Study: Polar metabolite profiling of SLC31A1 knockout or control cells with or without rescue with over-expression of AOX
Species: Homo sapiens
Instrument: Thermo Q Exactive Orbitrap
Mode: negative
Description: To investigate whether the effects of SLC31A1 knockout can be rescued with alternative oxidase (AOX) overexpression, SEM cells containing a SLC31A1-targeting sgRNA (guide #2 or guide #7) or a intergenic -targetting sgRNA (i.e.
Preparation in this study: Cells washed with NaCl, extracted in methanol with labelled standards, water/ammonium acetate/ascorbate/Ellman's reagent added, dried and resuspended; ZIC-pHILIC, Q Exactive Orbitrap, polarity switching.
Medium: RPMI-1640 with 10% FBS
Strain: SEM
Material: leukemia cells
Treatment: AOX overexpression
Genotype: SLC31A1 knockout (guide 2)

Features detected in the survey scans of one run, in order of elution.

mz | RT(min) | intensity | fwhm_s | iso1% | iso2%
248.050 | 10.64 | 7.5e4 | 3 | - | -
452.993 | 10.66 | 1.7e5 | 22 | - | -
497.056 | 10.66 | 1.3e5 | 16 | - | -
135.035 | 10.67 | 1.6e6 | 21 | - | -
217.036 | 10.67 | 1.5e6 | 15 | 9 | -
228.997 | 10.67 | 6.2e5 | 42 | - | -
438.023 | 10.67 | 2.8e5 | 15 | - | -
195.051 | 10.67 | 2.5e5 | 20 | - | -
199.171 | 10.67 | 2.0e5 | 361 | - | -
332.063 | 10.67 | 1.3e5 | 12 | - | -
319.068 | 10.67 | 9.9e4 | 5 | - | -
439.074 | 10.67 | 9.9e4 | 6 | - | -
229.977 | 10.67 | 7.9e4 | 5 | - | -
364.072 | 10.67 | 7.7e4 | 8 | - | -
399.058 | 10.67 | 7.3e4 | 16 | - | -
289.033 | 10.69 | 3.5e5 | 9 | - | -
72.993 | 10.69 | 3.1e5 | 6 | - | -
534.968 | 10.69 | 2.0e5 | 11 | - | -
197.010 | 10.69 | 1.2e5 | 23 | - | -
138.037 | 10.69 | 1.0e5 | 9 | - | -
123.056 | 10.69 | 8.2e4 | 8 | - | -
242.176 | 10.69 | 7.5e4 | 15 | - | -
439.055 | 10.69 | 7.2e4 | 5 | - | -
135.034 | 10.72 | 1.3e6 | 20 | - | -
88.988 | 10.72 | 1.2e6 | 11 | - | -
99.009 | 10.72 | 1.2e6 | 6 | - | -
281.052 | 10.72 | 3.8e5 | 32 | - | -
364.041 | 10.72 | 2.7e5 | 20 | - | -
135.013 | 10.72 | 1.9e5 | 15 | - | -
134.047 | 10.72 | 1.8e5 | 18 | - | -
291.084 | 10.72 | 1.7e5 | 26 | - | -
735.984 | 10.72 | 1.4e5 | 11 | - | -
207.093 | 10.72 | 1.4e5 | 17 | - | -
381.038 | 10.72 | 1.1e5 | 17 | - | -
112.004 | 10.72 | 1.0e5 | 11 | - | -
336.058 | 10.72 | 8.0e4 | 5 | - | -
237.062 | 10.72 | 7.2e4 | 6 | - | -
311.063 | 10.74 | 8.4e5 | 19 | 14 | -
566.053 | 10.74 | 4.0e5 | 12 | 30 | -
423.071 | 10.74 | 2.2e5 | 33 | - | -
135.071 | 10.74 | 7.4e5 | 17 | - | -
282.021 | 10.74 | 4.6e5 | 7 | - | -
110.025 | 10.74 | 3.2e5 | 174 | - | -
129.056 | 10.74 | 1.7e5 | 126 | - | -
445.063 | 10.74 | 1.6e5 | 9 | 16 | -
135.056 | 10.74 | 1.5e5 | 9 | - | -
185.082 | 10.74 | 1.4e5 | 23 | - | -
229.036 | 10.74 | 1.3e5 | 11 | - | -
161.036 | 10.74 | 1.0e5 | 12 | - | -
263.977 | 10.74 | 9.2e4 | 11 | - | -
172.025 | 10.74 | 8.9e4 | 11 | - | -
154.994 | 10.74 | 8.5e4 | 8 | - | -
363.069 | 10.76 | 4.2e5 | 25 | - | -
378.037 | 10.77 | 1.0e6 | 24 | - | -
351.038 | 10.77 | 7.7e5 | 38 | - | -
362.042 | 10.77 | 6.2e5 | 21 | - | -
527.958 | 10.77 | 3.3e5 | 18 | 26 | 16
197.996 | 10.77 | 2.3e5 | 9 | - | -
291.036 | 10.77 | 2.2e5 | 46 | - | -
154.004 | 10.77 | 2.0e5 | 12 | - | -
317.052 | 10.77 | 1.9e5 | 21 | - | -
439.090 | 10.77 | 1.7e5 | 12 | 14 | -
176.020 | 10.77 | 1.7e5 | 14 | - | -
187.025 | 10.77 | 1.1e5 | 8 | - | -
251.041 | 10.77 | 1.1e5 | 11 | - | -
135.046 | 10.77 | 1.1e5 | 11 | - | -
150.002 | 10.77 | 9.6e4 | 11 | - | -
168.013 | 10.77 | 9.4e4 | 17 | - | -
157.015 | 10.77 | 8.9e4 | 8 | - | -
206.936 | 10.77 | 8.1e4 | 12 | - | -
230.987 | 10.77 | 7.9e4 | 5 | - | -
535.038 | 10.77 | 7.7e4 | 12 | - | -
223.046 | 10.77 | 7.3e4 | 3 | - | -
439.094 | 10.79 | 9.6e4 | 11 | 25 | -
505.989 | 10.79 | 1.3e6 | 17 | - | -
135.025 | 10.79 | 1.0e6 | 6 | - | -
153.019 | 10.79 | 1.7e5 | 5 | - | -
104.035 | 10.79 | 1.5e5 | 14 | - | -
189.021 | 10.79 | 1.4e5 | 44 | - | -
527.069 | 10.79 | 1.1e5 | 31 | - | -
171.067 | 10.79 | 1.1e5 | 21 | - | -
621.117 | 10.79 | 9.8e4 | 8 | - | -
208.047 | 10.79 | 9.1e4 | 8 | - | -
365.044 | 10.79 | 8.9e4 | 8 | - | -
163.004 | 10.79 | 8.8e4 | 6 | - | -
282.522 | 10.79 | 8.1e4 | 8 | - | -
127.040 | 10.79 | 7.9e4 | 15 | - | -
438.095 | 10.79 | 7.4e4 | 8 | - | -
135.073 | 10.82 | 4.3e5 | 8 | - | -
263.475 | 10.82 | 2.6e5 | 19 | - | -
323.029 | 10.82 | 2.3e5 | 12 | - | -
317.016 | 10.82 | 2.0e5 | 12 | - | -
249.026 | 10.82 | 1.7e5 | 13 | - | -
506.992 | 10.82 | 1.5e5 | 15 | - | -
633.002 | 10.82 | 1.5e5 | 11 | 18 | -
198.061 | 10.82 | 9.0e4 | 12 | - | -
168.984 | 10.82 | 7.3e4 | 6 | - | -
88.988 | 10.84 | 9.7e5 | 5 | - | -
135.025 | 10.84 | 7.1e5 | 12 | - | -
134.988 | 10.84 | 3.7e5 | 8 | - | -
78.959 | 10.84 | 3.3e5 | 23 | - | -
379.069 | 10.84 | 2.5e5 | 13 | - | -
148.033 | 10.84 | 1.1e5 | 26 | - | -
611.021 | 10.84 | 1.0e5 | 9 | - | -
187.098 | 10.84 | 9.9e4 | 9 | - | -
466.091 | 10.84 | 9.1e4 | 9 | - | -
333.061 | 10.84 | 7.3e4 | 5 | - | -
380.065 | 10.87 | 1.0e6 | 17 | - | -
135.025 | 10.87 | 5.9e5 | 23 | - | -
146.025 | 10.87 | 1.4e5 | 388 | - | -
462.061 | 10.87 | 1.2e5 | 15 | - | -
234.062 | 10.87 | 9.8e4 | 9 | - | -
355.053 | 10.87 | 9.7e4 | 26 | - | -
142.051 | 10.87 | 9.4e4 | 14 | - | -
140.035 | 10.87 | 9.1e4 | 9 | - | -
116.983 | 10.87 | 9.1e4 | 14 | - | -
102.020 | 10.87 | 8.4e4 | 14 | - | -
153.946 | 10.87 | 8.2e4 | 18 | - | -
254.991 | 10.89 | 1.3e5 | 11 | - | -
87.009 | 10.89 | 8.8e5 | 11 | - | -
309.047 | 10.89 | 8.6e5 | 20 | 12 | -
461.058 | 10.89 | 4.9e5 | 15 | - | -
335.074 | 10.89 | 2.0e5 | 17 | - | -
120.999 | 10.89 | 9.1e4 | 12 | - | -
84.009 | 10.89 | 8.5e4 | 6 | - | -
275.013 | 10.89 | 8.0e4 | 3 | - | -
257.982 | 10.92 | 2.6e5 | 3 | - | -
197.977 | 10.92 | 2.1e5 | 8 | - | -
391.033 | 10.92 | 1.7e5 | 6 | - | -
175.036 | 10.92 | 1.4e5 | 12 | - | -
130.015 | 10.92 | 9.4e4 | 9 | - | -
602.990 | 10.92 | 8.2e4 | 5 | - | -
509.060 | 10.92 | 7.6e4 | 20 | - | -
259.985 | 10.92 | 7.3e4 | 5 | - | -
477.070 | 10.94 | 2.1e5 | 36 | - | -
289.116 | 10.94 | 9.1e4 | 11 | - | -
268.039 | 10.94 | 7.2e4 | 17 | - | -
88.988 | 10.95 | 9.5e5 | 6 | - | -
362.051 | 10.95 | 7.0e5 | 13 | - | -
275.041 | 10.95 | 6.7e5 | 15 | - | -
417.068 | 10.95 | 1.5e5 | 27 | - | -
329.052 | 10.95 | 1.4e5 | 11 | - | -
132.030 | 10.95 | 1.4e5 | 15 | - | -
424.055 | 10.95 | 1.1e5 | 12 | - | -
154.048 | 10.95 | 8.9e4 | 29 | - | -
241.012 | 10.97 | 3.4e5 | 12 | - | -
451.074 | 10.97 | 8.9e5 | 16 | - | -
299.041 | 10.97 | 2.2e5 | 14 | 19 | -
570.075 | 10.97 | 1.6e5 | 10 | - | -
276.045 | 10.97 | 1.2e5 | 11 | - | -
363.057 | 10.97 | 1.1e5 | 55 | - | -
257.031 | 10.97 | 1.1e5 | 5 | - | -
319.068 | 10.97 | 9.0e4 | 34 | - | -
135.013 | 10.97 | 7.7e4 | 18 | - | -
201.052 | 10.97 | 7.6e4 | 6 | - | -
319.044 | 10.99 | 3.0e5 | 12 | - | -
179.020 | 11.00 | 9.8e4 | 14 | - | -
166.055 | 11.00 | 8.2e4 | 17 | - | -
153.947 | 11.00 | 7.8e4 | 11 | - | -
89.024 | 11.02 | 1.4e6 | 18 | - | -
263.041 | 11.02 | 3.4e5 | 21 | - | -
337.042 | 11.02 | 2.7e5 | 17 | - | -
357.047 | 11.02 | 2.2e5 | 11 | - | -
557.082 | 11.02 | 2.1e5 | 13 | - | -
169.014 | 11.02 | 1.4e5 | 37 | - | -
237.025 | 11.02 | 1.1e5 | 14 | - | -
259.023 | 11.02 | 1.1e5 | 7 | - | -
101.061 | 11.02 | 9.2e4 | 43 | - | -
157.051 | 11.02 | 8.5e4 | 8 | - | -
313.021 | 11.02 | 8.5e4 | 11 | - | -
72.993 | 11.05 | 3.3e5 | 20 | - | -
342.077 | 11.05 | 2.9e5 | 12 | 26 | -
197.996 | 11.05 | 2.5e5 | 15 | - | -
505.085 | 11.05 | 2.4e5 | 15 | - | -
129.031 | 11.05 | 1.3e5 | 52 | - | -
304.997 | 11.05 | 1.1e5 | 11 | - | -
135.039 | 11.05 | 1.1e5 | 9 | - | -
181.992 | 11.05 | 1.0e5 | 15 | - | -
539.126 | 11.05 | 1.0e5 | 37 | - | -
453.034 | 11.05 | 9.1e4 | 11 | - | -
555.067 | 11.05 | 8.6e4 | 8 | - | -
394.069 | 11.05 | 8.2e4 | 18 | - | -
201.004 | 11.05 | 7.7e4 | 15 | - | -
460.901 | 11.05 | 7.4e4 | 14 | - | -
88.988 | 11.07 | 1.1e6 | 12 | - | -
452.077 | 11.07 | 1.6e5 | 17 | - | -
206.031 | 11.07 | 1.3e5 | 17 | - | -
197.913 | 11.07 | 1.0e5 | 46 | - | -
246.991 | 11.10 | 5.7e5 | 7 | - | -
108.004 | 11.10 | 4.2e5 | 82 | - | -
303.084 | 11.10 | 2.7e5 | 11 | 17 | -
197.977 | 11.10 | 2.3e5 | 6 | - | -
368.978 | 11.10 | 1.4e5 | 9 | - | -
285.073 | 11.10 | 1.3e5 | 10 | - | -
337.023 | 11.10 | 1.2e5 | 8 | - | -
159.030 | 11.10 | 9.6e4 | 34 | - | -
262.026 | 11.10 | 9.3e4 | 9 | - | -
127.040 | 11.10 | 8.9e4 | 20 | - | -
295.031 | 11.10 | 8.5e4 | 9 | - | -
161.026 | 11.10 | 8.5e4 | 12 | - | -
114.056 | 11.10 | 8.1e4 | 18 | - | -
404.028 | 11.10 | 7.7e4 | 23 | - | -
144.031 | 11.10 | 7.3e4 | 14 | - | -
334.011 | 11.12 | 1.5e6 | 9 | - | -
336.010 | 11.12 | 5.5e5 | 9 | 33 | -
343.032 | 11.12 | 5.1e5 | 14 | - | -
184.986 | 11.12 | 4.4e5 | 17 | 18 | -
263.022 | 11.12 | 3.5e5 | 9 | - | -
72.993 | 11.12 | 3.5e5 | 11 | - | -
479.105 | 11.12 | 2.1e5 | 31 | - | -
365.018 | 11.12 | 2.0e5 | 8 | - | -
245.994 | 11.12 | 1.5e5 | 6 | - | -
119.035 | 11.12 | 1.2e5 | 8 | - | -
290.021 | 11.12 | 1.1e5 | 14 | - | -
150.002 | 11.12 | 9.6e4 | 34 | - | -
139.004 | 11.12 | 9.5e4 | 17 | - | -
468.067 | 11.12 | 9.3e4 | 11 | - | -
239.004 | 11.12 | 8.8e4 | 22 | - | -
99.020 | 11.12 | 8.6e4 | 37 | - | -
154.088 | 11.12 | 8.2e4 | 8 | - | -
525.054 | 11.12 | 8.1e4 | 9 | - | -
138.986 | 11.12 | 7.8e4 | 11 | - | -
280.961 | 11.12 | 7.3e4 | 8 | - | -
139.994 | 11.12 | 7.3e4 | 9 | - | -
149.009 | 11.15 | 8.2e5 | 14 | - | -
291.017 | 11.15 | 3.6e5 | 15 | - | -
235.046 | 11.15 | 2.2e5 | 17 | - | -
395.065 | 11.15 | 2.1e5 | 17 | - | -
134.989 | 11.15 | 1.9e5 | 6 | - | -
78.959 | 11.15 | 1.7e5 | 9 | - | -
435.115 | 11.15 | 1.2e5 | 19 | - | -
419.085 | 11.15 | 8.7e4 | 20 | - | -
335.062 | 11.18 | 2.0e5 | 22 | - | -
610.037 | 11.18 | 1.3e5 | 12 | - | -
177.041 | 11.18 | 9.5e4 | 35 | - | -
336.058 | 11.18 | 8.4e4 | 11 | - | -
185.119 | 11.18 | 8.1e4 | 15 | - | -
128.035 | 11.20 | 1.0e6 | 9 | - | -
99.009 | 11.20 | 9.9e5 | 63 | - | -
221.031 | 11.20 | 9.7e4 | 11 | - | -
257.982 | 11.22 | 2.4e5 | 3 | - | -
135.036 | 11.23 | 3.3e5 | 11 | - | -
265.057 | 11.23 | 3.0e5 | 13 | 5 | -
403.015 | 11.23 | 1.6e5 | 15 | - | -
249.062 | 11.23 | 1.4e5 | 9 | - | -
156.996 | 11.23 | 1.1e5 | 44 | - | -
336.046 | 11.25 | 1.3e6 | 16 | - | -
87.009 | 11.25 | 8.4e5 | 11 | - | -
426.070 | 11.25 | 4.4e5 | 27 | - | -
197.996 | 11.25 | 2.8e5 | 18 | - | -
335.074 | 11.25 | 1.7e5 | 13 | - | -
168.981 | 11.25 | 1.6e5 | 11 | - | -
166.015 | 11.25 | 1.5e5 | 245 | - | -
229.959 | 11.25 | 1.3e5 | 14 | - | -
523.074 | 11.25 | 1.2e5 | 47 | - | -
482.048 | 11.25 | 1.1e5 | 8 | - | -
100.986 | 11.25 | 1.1e5 | 6 | - | -
172.958 | 11.25 | 1.1e5 | 8 | - | -
541.086 | 11.25 | 9.0e4 | 25 | - | -
484.047 | 11.25 | 8.9e4 | 6 | - | -
441.090 | 11.25 | 8.6e4 | 21 | - | -
242.177 | 11.25 | 7.8e4 | 8 | - | -
102.020 | 11.25 | 7.6e4 | 14 | - | -
223.026 | 11.25 | 7.3e4 | 5 | - | -
365.037 | 11.27 | 2.9e5 | 13 | 20 | -
285.026 | 11.28 | 8.9e5 | 13 | 14 | -
483.044 | 11.28 | 4.1e5 | 8 | - | -
103.004 | 11.28 | 3.1e5 | 49 | - | -
337.047 | 11.28 | 2.5e5 | 14 | - | -
291.053 | 11.28 | 2.3e5 | 15 | - | -
495.044 | 11.28 | 1.7e5 | 6 | - | -
395.027 | 11.28 | 1.6e5 | 8 | - | -
286.920 | 11.28 | 1.5e5 | 43 | - | -
127.999 | 11.28 | 1.5e5 | 44 | - | -
439.054 | 11.28 | 1.2e5 | 4 | - | -
269.041 | 11.28 | 9.5e4 | 12 | - | -
154.048 | 11.28 | 9.4e4 | 31 | - | -
440.075 | 11.28 | 8.3e4 | 11 | - | -
166.044 | 11.30 | 1.1e6 | 6 | - | -
424.043 | 11.30 | 6.3e5 | 12 | - | -
193.036 | 11.30 | 4.4e5 | 15 | - | -
337.023 | 11.30 | 3.4e5 | 14 | 10 | -
441.070 | 11.30 | 2.7e5 | 13 | 15 | -
154.997 | 11.30 | 1.5e5 | 31 | - | -
371.539 | 11.30 | 1.4e5 | 9 | - | -
120.999 | 11.30 | 9.2e4 | 11 | - | -
493.085 | 11.30 | 8.4e4 | 10 | - | -
112.004 | 11.30 | 8.3e4 | 11 | - | -
643.120 | 11.30 | 7.9e4 | 17 | - | -
100.988 | 11.33 | 6.4e5 | 6 | - | -
439.034 | 11.33 | 2.4e5 | 11 | - | -
171.067 | 11.33 | 1.1e5 | 46 | - | -
497.060 | 11.33 | 8.9e4 | 12 | - | -
149.046 | 11.33 | 8.1e4 | 11 | - | -
185.119 | 11.33 | 7.3e4 | 6 | - | -
485.060 | 11.35 | 3.1e5 | 10 | - | -
381.079 | 11.35 | 8.8e4 | 14 | - | -
245.031 | 11.35 | 2.7e5 | 23 | - | -
211.035 | 11.35 | 2.7e5 | 20 | - | -
443.014 | 11.35 | 1.6e5 | 11 | - | -
126.020 | 11.35 | 1.6e5 | 98 | - | -
744.088 | 11.35 | 1.4e5 | 12 | - | -
241.036 | 11.35 | 1.2e5 | 17 | - | -
499.055 | 11.35 | 7.7e4 | 6 | - | -
273.062 | 11.35 | 7.7e4 | 14 | - | -
283.067 | 11.35 | 7.4e4 | 13 | - | -
128.035 | 11.38 | 1.0e6 | 17 | - | -
87.009 | 11.38 | 1.0e6 | 9 | - | -
426.042 | 11.38 | 3.7e5 | 11 | - | -
301.021 | 11.38 | 3.1e5 | 13 | - | -
417.053 | 11.38 | 1.9e5 | 9 | - | -
399.058 | 11.38 | 1.2e5 | 26 | - | -
179.020 | 11.38 | 1.1e5 | 23 | - | -
336.026 | 11.38 | 1.0e5 | 9 | - | -
164.984 | 11.38 | 1.0e5 | 14 | - | -
165.032 | 11.38 | 8.6e4 | 9 | - | -
484.063 | 11.38 | 7.8e4 | 9 | - | -
260.010 | 11.38 | 7.3e4 | 8 | - | -
381.049 | 11.40 | 1.3e6 | 13 | 13 | 5
304.996 | 11.40 | 8.1e5 | 9 | - | -
426.061 | 11.40 | 3.8e5 | 11 | - | -
380.052 | 11.40 | 3.5e5 | 11 | - | -
304.000 | 11.40 | 2.2e5 | 9 | - | -
383.066 | 11.40 | 7.7e4 | 9 | - | -
257.982 | 11.41 | 5.3e5 | 5 | - | -
88.985 | 11.41 | 4.3e5 | 6 | - | -
167.045 | 11.41 | 3.8e5 | 15 | - | -
233.011 | 11.41 | 2.6e5 | 9 | - | -
89.010 | 11.41 | 2.4e5 | 11 | - | -
362.085 | 11.41 | 2.3e5 | 13 | - | -
336.058 | 11.41 | 2.1e5 | 38 | - | -
295.068 | 11.41 | 2.0e5 | 21 | 7 | -
156.001 | 11.41 | 1.6e5 | 50 | - | -
148.033 | 11.41 | 1.4e5 | 20 | - | -
139.004 | 11.41 | 1.3e5 | 15 | - | -
254.991 | 11.41 | 1.0e5 | 11 | - | -
138.986 | 11.41 | 1.0e5 | 12 | - | -
137.036 | 11.41 | 8.9e4 | 8 | - | -
153.020 | 11.41 | 8.5e4 | 20 | - | -
262.026 | 11.41 | 8.1e4 | 9 | - | -
419.068 | 11.41 | 8.0e4 | 9 | - | -
306.016 | 11.43 | 1.4e6 | 8 | - | -
409.100 | 11.43 | 1.4e6 | 25 | 18 | -
298.917 | 11.43 | 9.2e5 | 9 | - | -
426.058 | 11.43 | 7.1e5 | 12 | - | -
441.050 | 11.43 | 4.9e5 | 15 | 17 | -
263.022 | 11.43 | 3.5e5 | 9 | - | -
128.968 | 11.43 | 3.2e5 | 15 | - | -
322.971 | 11.43 | 3.0e5 | 10 | - | -
467.085 | 11.43 | 2.2e5 | 11 | 8 | -
365.018 | 11.43 | 2.1e5 | 10 | - | -
245.011 | 11.43 | 2.0e5 | 8 | - | -
154.003 | 11.43 | 1.8e5 | 9 | - | -
161.027 | 11.43 | 1.6e5 | 11 | - | -
221.939 | 11.43 | 1.6e5 | 8 | - | -
375.058 | 11.43 | 1.4e5 | 15 | - | -
408.059 | 11.43 | 1.4e5 | 19 | - | -
204.980 | 11.43 | 1.3e5 | 12 | - | -
418.960 | 11.43 | 1.3e5 | 11 | - | -
165.097 | 11.43 | 1.1e5 | 15 | - | -
461.095 | 11.43 | 1.0e5 | 26 | 15 | -
209.039 | 11.43 | 8.8e4 | 6 | - | -
397.043 | 11.43 | 8.4e4 | 25 | - | -
320.995 | 11.43 | 7.9e4 | 5 | - | -
486.063 | 11.43 | 7.2e4 | 11 | - | -
340.983 | 11.45 | 2.5e5 | 13 | - | -
290.948 | 11.45 | 2.1e5 | 11 | - | -
148.955 | 11.46 | 1.4e6 | 11 | - | -
215.056 | 11.46 | 3.1e5 | 15 | - | -
321.009 | 11.46 | 2.4e5 | 20 | - | -
89.011 | 11.46 | 2.2e5 | 5 | - | -
110.970 | 11.46 | 2.1e5 | 21 | - | -
132.995 | 11.46 | 2.1e5 | 17 | - | -
165.033 | 11.46 | 2.0e5 | 12 | - | -
235.027 | 11.46 | 2.0e5 | 17 | - | -
221.944 | 11.46 | 1.4e5 | 12 | - | -
338.967 | 11.46 | 1.3e5 | 12 | - | -
222.937 | 11.46 | 1.3e5 | 11 | - | -
200.953 | 11.46 | 1.1e5 | 9 | - | -
190.036 | 11.46 | 1.1e5 | 17 | - | -
135.945 | 11.46 | 1.0e5 | 49 | - | -
185.112 | 11.46 | 9.9e4 | 420 | - | -
336.026 | 11.46 | 9.4e4 | 5 | - | -
410.991 | 11.46 | 8.9e4 | 10 | 20 | -
201.052 | 11.46 | 7.7e4 | 6 | - | -
261.006 | 11.48 | 1.7e5 | 12 | - | -
364.053 | 11.48 | 3.5e5 | 13 | - | -
155.035 | 11.48 | 1.8e5 | 20 | - | -
305.063 | 11.48 | 1.7e5 | 8 | - | -
201.041 | 11.48 | 1.5e5 | 20 | - | -
251.078 | 11.48 | 1.2e5 | 10 | - | -
222.944 | 11.48 | 9.4e4 | 5 | - | -
273.006 | 11.48 | 8.6e4 | 18 | - | -
186.965 | 11.51 | 1.2e5 | 17 | - | -
86.025 | 11.51 | 1.1e5 | 41 | - | -
292.068 | 11.51 | 9.6e4 | 28 | - | -
185.119 | 11.51 | 7.7e4 | 6 | - | -
174.041 | 11.51 | 7.6e4 | 6 | - | -
88.966 | 11.53 | 2.4e5 | 14 | - | -
200.966 | 11.53 | 1.7e5 | 20 | - | -
